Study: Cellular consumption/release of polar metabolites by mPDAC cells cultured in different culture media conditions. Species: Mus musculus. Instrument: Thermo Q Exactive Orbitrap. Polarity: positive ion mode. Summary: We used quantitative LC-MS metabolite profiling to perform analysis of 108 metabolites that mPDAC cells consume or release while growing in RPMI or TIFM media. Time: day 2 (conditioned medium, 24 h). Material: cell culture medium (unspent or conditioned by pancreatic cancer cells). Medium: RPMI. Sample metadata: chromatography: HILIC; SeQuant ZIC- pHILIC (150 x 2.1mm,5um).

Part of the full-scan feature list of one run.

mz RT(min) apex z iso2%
335.050 14.61 2.7e5 - -
392.228 14.61 2.7e5 - -
865.326 14.61 2.7e5 - -
350.415 14.61 2.3e5 - -
294.444 14.61 2.1e5 - -
437.021 14.61 2.0e5 - -
256.782 14.61 1.9e5 - -
261.026 14.61 1.9e5 - -
245.197 14.61 1.9e5 - -
523.456 14.61 1.9e5 - -
92.482 14.61 1.8e5 - -
221.040 14.61 1.7e5 - -
89.217 14.61 1.6e5 - -
237.907 14.61 1.6e5 - -
104.427 14.61 1.5e5 - -
227.563 14.61 1.5e5 - -
74.223 14.61 1.3e5 - -
150.226 14.61 1.3e5 - -
79.115 14.61 1.3e5 - -
115.018 14.61 1.2e5 - -
107.608 14.61 1.2e5 - -
96.145 14.61 1.1e5 - -
119.962 14.61 1.1e5 - -
86.032 14.61 1.1e5 - -
81.562 14.61 1.1e5 - -
78.775 14.61 9.9e4 - -
164.113 14.63 6.2e5 - -
182.146 14.63 4.0e5 - -
74.079 14.63 3.4e5 - -
87.079 14.63 2.4e5 - -
294.449 14.63 2.3e5 - -
464.185 14.63 2.2e5 - -
169.395 14.63 2.0e5 - -
424.009 14.63 2.0e5 - -
138.023 14.63 1.9e5 - -
149.337 14.63 1.8e5 - -
211.764 14.63 1.7e5 - -
360.175 14.63 1.7e5 - -
197.556 14.63 1.7e5 - -
115.970 14.63 1.7e5 - -
115.975 14.63 1.6e5 - -
152.945 14.63 1.6e5 - -
74.205 14.63 1.4e5 - -
123.886 14.63 1.2e5 - -
74.211 14.63 1.2e5 - -
98.002 14.63 1.2e5 - -
121.900 14.63 1.2e5 - -
159.535 14.65 5.1e5 - -
638.139 14.65 2.9e5 - -
159.096 14.65 2.7e5 - -
159.477 14.65 2.3e5 - -
138.030 14.65 2.0e5 - -
173.116 14.65 2.0e5 - -
287.220 14.65 1.8e5 - -
115.984 14.65 1.8e5 - -
393.195 14.65 1.7e5 - -
411.561 14.65 1.7e5 - -
128.710 14.65 1.7e5 - -
162.562 14.65 1.6e5 - -
146.713 14.65 1.5e5 - -
99.431 14.65 1.4e5 - -
90.458 14.65 1.2e5 - -
80.151 14.65 1.1e5 - -
130.864 14.65 1.0e5 - -
111.506 14.65 1.0e5 - -
371.213 14.67 5.0e5 - -
638.149 14.67 4.3e5 - -
157.109 14.67 3.6e5 - -
173.137 14.67 2.3e5 - -
469.808 14.67 2.0e5 - -
271.362 14.67 1.9e5 - -
133.073 14.67 1.9e5 - -
94.786 14.67 1.5e5 - -
102.889 14.67 1.5e5 - -
152.033 14.67 1.5e5 - -
320.607 14.67 1.4e5 - -
78.099 14.67 1.3e5 - -
106.000 14.67 1.3e5 - -
107.609 14.67 1.2e5 - -
98.801 14.67 1.2e5 - -
113.827 14.67 1.2e5 - -
93.455 14.67 1.2e5 - -
183.144 14.69 5.5e5 - -
181.150 14.69 5.0e5 - -
159.479 14.69 2.7e5 - -
523.469 14.69 2.5e5 - -
181.114 14.69 2.1e5 - -
184.731 14.69 1.8e5 - -
384.581 14.69 1.8e5 - -
250.891 14.69 1.8e5 - -
138.044 14.69 1.7e5 - -
155.740 14.69 1.6e5 - -
117.451 14.69 1.6e5 - -
158.611 14.69 1.6e5 - -
119.329 14.69 1.5e5 - -
125.920 14.69 1.5e5 - -
74.024 14.71 3.0e5 - -
662.515 14.71 2.3e5 - -
350.417 14.71 1.9e5 - -
165.625 14.71 1.7e5 - -
